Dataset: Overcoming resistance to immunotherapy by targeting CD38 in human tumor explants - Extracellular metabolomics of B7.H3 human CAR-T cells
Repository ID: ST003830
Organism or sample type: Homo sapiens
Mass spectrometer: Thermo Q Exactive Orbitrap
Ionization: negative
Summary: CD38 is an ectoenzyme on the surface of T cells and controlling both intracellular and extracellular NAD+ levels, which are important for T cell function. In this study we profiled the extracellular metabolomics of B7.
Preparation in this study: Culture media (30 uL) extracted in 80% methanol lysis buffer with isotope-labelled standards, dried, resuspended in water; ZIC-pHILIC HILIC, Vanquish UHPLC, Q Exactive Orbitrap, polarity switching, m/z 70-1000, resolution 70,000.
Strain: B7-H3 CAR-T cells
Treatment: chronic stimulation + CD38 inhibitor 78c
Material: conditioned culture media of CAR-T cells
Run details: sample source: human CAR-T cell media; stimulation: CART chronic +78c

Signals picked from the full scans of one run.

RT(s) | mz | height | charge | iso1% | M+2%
1067 | 749.764 | 1.6e6 | - | - | -
1067 | 527.328 | 1.5e6 | - | - | -
1067 | 643.797 | 1.1e6 | - | - | -
1067 | 793.245 | 8.6e5 | - | - | -
1067 | 586.817 | 8.4e5 | - | - | -
1067 | 373.884 | 7.7e5 | - | - | -
1067 | 334.869 | 7.4e5 | - | - | -
1067 | 822.755 | 6.8e5 | - | - | -
1067 | 168.961 | 6.0e5 | - | - | -
1067 | 222.926 | 5.8e5 | - | - | -
1067 | 93.861 | 5.5e5 | - | - | -
1067 | 814.237 | 5.3e5 | - | - | -
1067 | 93.859 | 5.2e5 | - | - | -
1067 | 97.524 | 4.1e5 | - | - | -
1067 | 378.903 | 3.9e5 | - | - | -
1068 | 813.736 | 2.5e6 | - | - | -
1068 | 866.719 | 2.5e6 | - | - | -
1068 | 580.311 | 2.2e6 | - | - | -
1068 | 792.743 | 2.1e6 | - | - | -
1068 | 601.805 | 2.0e6 | - | - | -
1068 | 780.759 | 1.8e6 | - | - | -
1068 | 156.955 | 1.8e6 | - | - | -
1068 | 909.034 | 1.6e6 | - | - | -
1068 | 590.814 | 1.5e6 | - | - | -
1068 | 855.728 | 1.3e6 | - | - | -
1068 | 810.073 | 1.3e6 | - | - | -
1068 | 356.903 | 1.3e6 | - | - | -
1068 | 732.761 | 1.3e6 | - | - | -
1068 | 323.904 | 1.2e6 | - | - | -
1068 | 369.385 | 1.1e6 | - | - | -
1068 | 739.429 | 1.0e6 | - | - | -
1068 | 704.107 | 9.9e5 | - | - | -
1068 | 82.975 | 9.7e5 | - | - | -
1068 | 795.416 | 9.5e5 | - | - | -
1068 | 161.976 | 9.4e5 | - | - | -
1068 | 866.060 | 8.8e5 | - | - | -
1068 | 376.887 | 8.0e5 | - | - | -
1068 | 845.395 | 7.9e5 | - | - | -
1068 | 687.280 | 6.6e5 | - | - | -
1068 | 720.266 | 6.5e5 | - | - | -
1069 | 845.226 | 2.8e6 | - | - | -
1069 | 803.070 | 2.2e6 | - | - | -
1069 | 719.096 | 2.0e6 | - | - | -
1069 | 754.753 | 1.7e6 | - | - | -
1069 | 303.908 | 1.6e6 | - | - | -
1069 | 296.918 | 1.6e6 | - | - | -
1069 | 256.926 | 1.5e6 | - | - | -
1069 | 204.970 | 1.5e6 | - | - | -
1069 | 984.175 | 1.4e6 | - | - | -
1069 | 697.441 | 1.2e6 | - | - | -
1069 | 167.960 | 9.0e5 | - | - | -
1069 | 82.087 | 8.6e5 | - | - | -
1069 | 165.973 | 8.3e5 | - | - | -
1069 | 82.085 | 7.0e5 | - | - | -
1069 | 790.408 | 6.7e5 | - | - | -
1069 | 858.731 | 6.7e5 | - | - | -
1069 | 803.745 | 6.5e5 | - | - | -
1069 | 458.825 | 5.7e5 | - | - | -
1070 | 653.793 | 1.2e6 | - | - | -
1070 | 183.983 | 1.1e6 | - | - | -
1070 | 416.898 | 9.1e5 | - | - | -
1070 | 527.829 | 7.5e5 | - | - | -
1070 | 331.893 | 5.4e5 | - | - | -
1070 | 163.015 | 5.4e5 | - | - | -
1071 | 692.784 | 1.8e6 | - | - | -
1071 | 335.397 | 1.8e6 | - | - | -
1071 | 449.860 | 6.1e5 | - | - | -
1071 | 561.318 | 5.4e5 | - | - | -
1071 | 211.952 | 5.0e5 | - | - | -
1072 | 384.875 | 1.2e6 | - | - | -
1072 | 101.989 | 8.8e5 | - | - | -
1072 | 417.861 | 7.5e5 | - | - | -
1072 | 811.736 | 5.5e5 | - | - | -
1073 | 228.839 | 5.3e5 | - | - | -
1073 | 185.975 | 5.1e5 | - | - | -
1073 | 481.855 | 3.1e5 | - | - | -
1075 | 166.961 | 4.7e5 | - | - | -
1076 | 162.965 | 1.6e6 | - | - | -
1076 | 237.932 | 8.0e5 | - | - | -
1076 | 116.928 | 4.0e5 | - | - | -
1076 | 360.892 | 3.5e5 | - | - | -
1076 | 168.973 | 3.4e5 | - | - | -
1077 | 688.766 | 1.1e6 | - | - | -
1077 | 232.924 | 6.8e5 | - | - | -
1077 | 122.963 | 5.3e5 | - | - | -
1078 | 843.385 | 9.2e5 | - | - | -
1078 | 865.374 | 8.7e5 | - | - | -
1078 | 588.298 | 5.5e5 | - | - | -
1078 | 949.348 | 5.0e5 | - | - | -
1078 | 462.836 | 3.8e5 | - | - | -
1078 | 162.982 | 3.3e5 | - | - | -
1079 | 799.728 | 1.8e6 | 1 | 33 | -
1079 | 852.717 | 1.4e6 | - | - | -
1079 | 958.676 | 1.0e6 | - | - | -
1079 | 662.775 | 8.5e5 | - | - | -
1079 | 727.249 | 7.9e5 | - | - | -
1079 | 334.922 | 4.6e5 | - | - | -
1079 | 306.921 | 3.9e5 | - | - | -
1079 | 991.661 | 3.7e5 | - | - | -
1079 | 230.947 | 3.5e5 | - | - | -
1079 | 372.893 | 3.3e5 | - | - | -
1079 | 266.928 | 3.0e5 | - | - | -
1080 | 746.745 | 2.9e6 | 1 | 15 | -
1080 | 832.713 | 1.6e6 | - | - | -
1080 | 885.696 | 1.3e6 | - | - | -
1080 | 905.692 | 8.7e5 | - | - | -
1080 | 621.286 | 8.3e5 | 2 | 79 | -
1080 | 938.677 | 7.8e5 | - | - | -
1080 | 780.235 | 7.5e5 | 2 | 48 | -
1080 | 674.269 | 6.9e5 | 2 | 92 | -
1080 | 794.730 | 5.5e5 | - | - | -
1080 | 609.793 | 4.2e5 | - | - | -
1081 | 946.667 | 2.9e6 | 1 | 15 | 13
1081 | 779.732 | 2.6e6 | 1 | 14 | -
1081 | 587.797 | 2.5e6 | - | - | -
1081 | 461.836 | 2.2e6 | - | - | -
1081 | 342.882 | 1.9e6 | - | - | -
1081 | 356.374 | 1.3e6 | - | - | -
1081 | 302.890 | 1.1e6 | - | - | -
1081 | 807.715 | 9.5e5 | 1 | 41 | -
1081 | 924.682 | 6.8e5 | - | - | -
1081 | 534.813 | 6.5e5 | - | - | -
1081 | 913.680 | 6.3e5 | - | - | -
1081 | 723.745 | 5.6e5 | 3 | 102 | -
1081 | 568.303 | 5.6e5 | - | - | -
1081 | 818.717 | 4.7e5 | - | - | -
1081 | 554.812 | 3.8e5 | - | - | -
1081 | 966.664 | 3.6e5 | - | - | -
1081 | 173.957 | 3.1e5 | - | - | -
1083 | 681.754 | 2.4e6 | 1 | 23 | -
1083 | 648.767 | 2.4e6 | 1 | 24 | -
1083 | 575.788 | 2.1e6 | 1 | 13 | -
1083 | 701.750 | 1.8e6 | 1 | 34 | -
1083 | 500.823 | 1.5e6 | - | - | -
1083 | 668.763 | 1.5e6 | - | - | -
1083 | 754.734 | 1.4e6 | - | - | -
1083 | 409.356 | 1.2e6 | - | - | -
1083 | 787.719 | 1.2e6 | 1 | 36 | -
1083 | 742.722 | 1.1e6 | - | - | -
1083 | 376.370 | 1.0e6 | - | - | -
1083 | 641.282 | 6.4e5 | 2 | 117 | -
1083 | 868.685 | 5.9e5 | - | - | -
1083 | 708.757 | 5.9e5 | - | - | -
1083 | 893.682 | 5.2e5 | - | - | -
1083 | 880.694 | 4.4e5 | - | - | -
1083 | 606.788 | 3.4e5 | - | - | -
1083 | 514.818 | 2.8e5 | - | - | -
1084 | 856.676 | 2.6e6 | 1 | 17 | 13
1084 | 595.784 | 1.6e6 | 1 | 28 | -
1084 | 962.640 | 1.6e6 | - | - | -
1084 | 689.741 | 1.3e6 | - | - | -
1084 | 709.736 | 1.3e6 | - | - | -
1084 | 795.706 | 8.3e5 | - | - | -
1084 | 762.719 | 6.8e5 | - | - | -
1084 | 815.702 | 6.6e5 | - | - | -
1084 | 542.800 | 6.2e5 | - | - | -
1084 | 670.762 | 5.4e5 | - | - | -
1084 | 682.257 | 4.3e5 | 2 | 129 | -
1084 | 649.269 | 4.0e5 | - | - | -
1084 | 964.640 | 3.5e5 | - | - | -
1084 | 896.668 | 3.4e5 | - | - | -
1084 | 710.239 | 3.2e5 | - | - | -
1084 | 712.753 | 2.8e5 | - | - | -
1084 | 180.938 | 2.8e5 | - | - | -
1085 | 750.711 | 2.4e6 | 1 | 19 | 14
1085 | 469.823 | 1.9e6 | 1 | 24 | -
1085 | 636.758 | 1.8e6 | 1 | 28 | -
1085 | 656.753 | 1.3e6 | 1 | 28 | -
1085 | 684.739 | 1.2e6 | - | - | -
1085 | 603.770 | 1.2e6 | - | - | -
1085 | 583.775 | 1.1e6 | - | - | -
1085 | 417.343 | 7.7e5 | - | - | -
1085 | 664.740 | 7.2e5 | 1 | 40 | -
1085 | 717.724 | 6.9e5 | - | - | -
1085 | 622.762 | 5.5e5 | - | - | -
1085 | 394.859 | 5.4e5 | - | - | -
1085 | 770.707 | 5.1e5 | - | - | -
1085 | 364.361 | 4.8e5 | - | - | -
1085 | 384.357 | 4.0e5 | - | - | -
1085 | 322.886 | 4.0e5 | - | - | -
1085 | 286.896 | 3.8e5 | - | - | -
1085 | 790.703 | 3.7e5 | - | - | -
1085 | 550.787 | 3.3e5 | - | - | -
1086 | 328.888 | 1.7e6 | - | - | -
1086 | 591.761 | 1.1e6 | 1 | 42 | -
1086 | 697.728 | 9.5e5 | 1 | 33 | -
1086 | 978.614 | 8.3e5 | - | - | -
1086 | 803.692 | 6.4e5 | - | - | -
1086 | 218.926 | 3.6e5 | - | - | -
1086 | 779.694 | 3.6e5 | - | - | -
1086 | 312.893 | 3.4e5 | - | - | -
1086 | 496.825 | 3.3e5 | - | - | -
1086 | 686.737 | 3.2e5 | - | - | -
1086 | 286.916 | 2.8e5 | - | - | -
1087 | 371.846 | 2.6e6 | 1 | 21 | -
1087 | 660.719 | 2.5e6 | 1 | 16 | 21
1087 | 594.746 | 2.2e6 | - | - | -
1087 | 288.895 | 2.2e6 | - | - | -
1087 | 872.650 | 1.5e6 | 1 | 18 | 21
1087 | 766.685 | 1.5e6 | - | - | -
1087 | 477.810 | 1.4e6 | 1 | 21 | -
1087 | 391.842 | 1.4e6 | 1 | 37 | -
1087 | 485.797 | 1.0e6 | 1 | 38 | -
1087 | 611.759 | 9.9e5 | 1 | 43 | -
1087 | 652.732 | 8.3e5 | 1 | 40 | -
1087 | 619.746 | 7.7e5 | 1 | 39 | -
1087 | 700.712 | 7.3e5 | - | - | -
1087 | 599.749 | 7.2e5 | 1 | 44 | -
1087 | 705.714 | 7.1e5 | 1 | 46 | -
1087 | 758.698 | 6.8e5 | - | - | -
1087 | 425.330 | 6.3e5 | - | - | -
1087 | 672.727 | 5.9e5 | - | - | -
1087 | 725.711 | 5.2e5 | - | - | -
1087 | 713.702 | 4.6e5 | - | - | -
1087 | 627.733 | 4.5e5 | - | - | -
1087 | 994.587 | 4.4e5 | - | - | -
1087 | 778.695 | 4.0e5 | - | - | -
1087 | 202.940 | 3.9e5 | - | - | -
1087 | 272.900 | 3.7e5 | - | - | -
1087 | 806.677 | 3.6e5 | - | - | -
1087 | 293.898 | 3.5e5 | - | - | -
1087 | 444.824 | 3.3e5 | - | - | -
1087 | 890.623 | 3.0e5 | - | - | -
1087 | 372.877 | 3.0e5 | - | - | -
1087 | 372.348 | 2.9e5 | - | - | -
1087 | 310.892 | 2.7e5 | - | - | -
1088 | 156.952 | 2.7e6 | - | - | -
1088 | 222.923 | 1.8e6 | - | - | -
1088 | 440.802 | 1.3e6 | 1 | 43 | -
1088 | 516.797 | 1.3e6 | - | - | -
1088 | 676.694 | 1.2e6 | - | - | -
1088 | 888.623 | 1.1e6 | - | - | -
1088 | 493.784 | 9.5e5 | 1 | 40 | -
1088 | 638.737 | 4.6e5 | - | - | -
1088 | 668.705 | 4.5e5 | - | - | -
1088 | 768.685 | 3.8e5 | - | - | -
1088 | 534.769 | 3.7e5 | - | - | -
1088 | 206.928 | 3.4e5 | - | - | -
1088 | 721.689 | 3.4e5 | 1 | 60 | -
1088 | 702.711 | 3.4e5 | - | - | -
1088 | 566.762 | 3.1e5 | - | - | -
1088 | 680.717 | 3.1e5 | - | - | -
1088 | 741.685 | 3.1e5 | - | - | -
1088 | 733.699 | 3.1e5 | - | - | -
1088 | 784.658 | 2.9e5 | - | - | -
1089 | 532.771 | 1.1e6 | - | - | -
1089 | 782.659 | 1.0e6 | - | - | -
1089 | 300.872 | 8.6e5 | - | - | -
1089 | 344.862 | 7.9e5 | - | - | -
1089 | 399.829 | 5.8e5 | - | - | -
1089 | 596.745 | 5.6e5 | - | - | -
1089 | 410.833 | 5.5e5 | - | - | -
1089 | 615.724 | 3.9e5 | - | - | -
1089 | 822.650 | 2.9e5 | - | - | -
1091 | 304.869 | 1.5e6 | - | - | -
1091 | 161.957 | 1.1e6 | - | - | -
1091 | 379.833 | 9.1e5 | 1 | 38 | -
1091 | 607.736 | 5.4e5 | 1 | 34 | -
1091 | 678.693 | 4.8e5 | - | - | -
1091 | 501.771 | 4.7e5 | - | - | -
1091 | 904.597 | 4.3e5 | - | - | -
1091 | 654.710 | 4.2e5 | - | - | -
1091 | 635.720 | 4.0e5 | 1 | 46 | -
1091 | 509.758 | 3.8e5 | 1 | 54 | -
1091 | 716.686 | 3.6e5 | - | - | -
1091 | 729.675 | 3.6e5 | - | - | -
1091 | 800.632 | 3.4e5 | - | - | -
1091 | 388.851 | 3.3e5 | - | - | -
1091 | 612.720 | 3.2e5 | - | - | -
1091 | 306.867 | 3.0e5 | - | - | -
1091 | 502.770 | 2.9e5 | - | - | -
1091 | 407.816 | 2.9e5 | - | - | -
1091 | 118.963 | 2.7e5 | - | - | -
1092 | 570.728 | 2.0e6 | 1 | 8 | 30
1092 | 610.722 | 8.9e5 | - | - | -
1092 | 196.906 | 5.3e5 | - | - | -
1092 | 798.632 | 5.1e5 | - | - | -
1092 | 282.887 | 4.5e5 | - | - | -
1092 | 623.711 | 3.1e5 | 1 | 54 | -
1092 | 387.820 | 2.8e5 | - | - | -
1093 | 504.755 | 2.0e6 | 1 | 6 | 30
1093 | 548.745 | 8.9e5 | - | - | -
1093 | 692.668 | 6.2e5 | - | - | -
1093 | 119.001 | 5.8e5 | - | - | -
1093 | 426.807 | 5.4e5 | - | - | -
1093 | 814.606 | 3.5e5 | - | - | -
1093 | 404.825 | 3.3e5 | - | - | -
1093 | 180.938 | 3.3e5 | - | - | -
1093 | 395.807 | 2.9e5 | - | - | -
1093 | 456.776 | 2.9e5 | - | - | -
1094 | 72.969 | 2.5e6 | - | - | -
1094 | 320.843 | 1.3e6 | - | - | -
1094 | 586.701 | 8.9e5 | - | - | -
1094 | 564.720 | 4.7e5 | - | - | -
1094 | 626.695 | 4.6e5 | - | - | -
1094 | 550.743 | 3.8e5 | - | - | -
1094 | 588.700 | 3.6e5 | - | - | -
1094 | 360.835 | 3.4e5 | - | - | -
1094 | 920.570 | 3.2e5 | - | - | -
1095 | 118.957 | 1.7e6 | - | - | -
1095 | 442.781 | 4.6e5 | - | - | -
1095 | 238.897 | 4.1e5 | - | - | -
1095 | 260.905 | 3.1e5 | - | - | -
1095 | 522.727 | 2.8e5 | - | - | -
1096 | 358.799 | 2.6e6 | 1 | 5 | 30
1096 | 480.737 | 1.2e6 | - | - | -
1096 | 414.765 | 7.2e5 | - | - | -
1096 | 520.729 | 6.3e5 | - | - | -
1096 | 94.993 | 5.4e5 | - | - | -
1096 | 482.735 | 4.1e5 | - | - | -
1096 | 420.799 | 3.5e5 | - | - | -
1098 | 216.915 | 7.2e5 | - | - | -
1098 | 374.773 | 3.9e5 | - | - | -
1098 | 294.825 | 3.5e5 | - | - | -
1098 | 708.642 | 2.9e5 | 1 | 56 | -
1099 | 154.915 | 1.5e6 | - | - | -
1099 | 141.973 | 7.4e5 | - | - | -
1099 | 336.817 | 5.1e5 | - | - | -
1099 | 602.675 | 3.1e5 | - | - | -
1099 | 156.913 | 2.8e5 | - | - | -
1099 | 496.710 | 2.8e5 | - | - | -
1100 | 292.827 | 1.1e6 | - | - | -
1100 | 97.984 | 5.3e5 | - | - | -
1110 | 116.928 | 4.4e5 | - | - | -
1119 | 94.993 | 8.3e5 | - | - | -
1129 | 94.993 | 7.9e5 | - | - | -
1131 | 184.968 | 2.6e6 | - | - | -
1131 | 188.939 | 2.4e6 | - | - | -
1131 | 140.978 | 2.2e6 | - | - | -
1131 | 166.957 | 1.7e6 | - | - | -
1131 | 334.896 | 1.4e6 | - | - | -
1131 | 294.903 | 1.1e6 | - | - | -
1131 | 400.868 | 1.1e6 | 1 | 5 | -
1131 | 206.950 | 1.0e6 | - | - | -
1131 | 416.841 | 9.0e5 | - | - | -
1131 | 96.988 | 5.0e5 | - | - | -
1131 | 312.914 | 4.3e5 | - | - | -
1131 | 456.834 | 3.7e5 | - | - | -
1131 | 440.860 | 3.4e5 | - | - | -
1143 | 94.993 | 8.9e5 | - | - | -
1144 | 116.928 | 1.2e6 | - | - | -
1157 | 95.980 | 6.9e5 | - | - | -
1159 | 683.270 | 1.2e6 | - | - | -
1163 | 684.273 | 3.7e5 | 1 | 29 | -
1179 | 94.993 | 1.1e6 | - | - | -
1184 | 95.980 | 6.9e5 | - | - | -
1190 | 116.928 | 1.3e6 | - | - | -
1190 | 94.993 | 1.2e6 | - | - | -
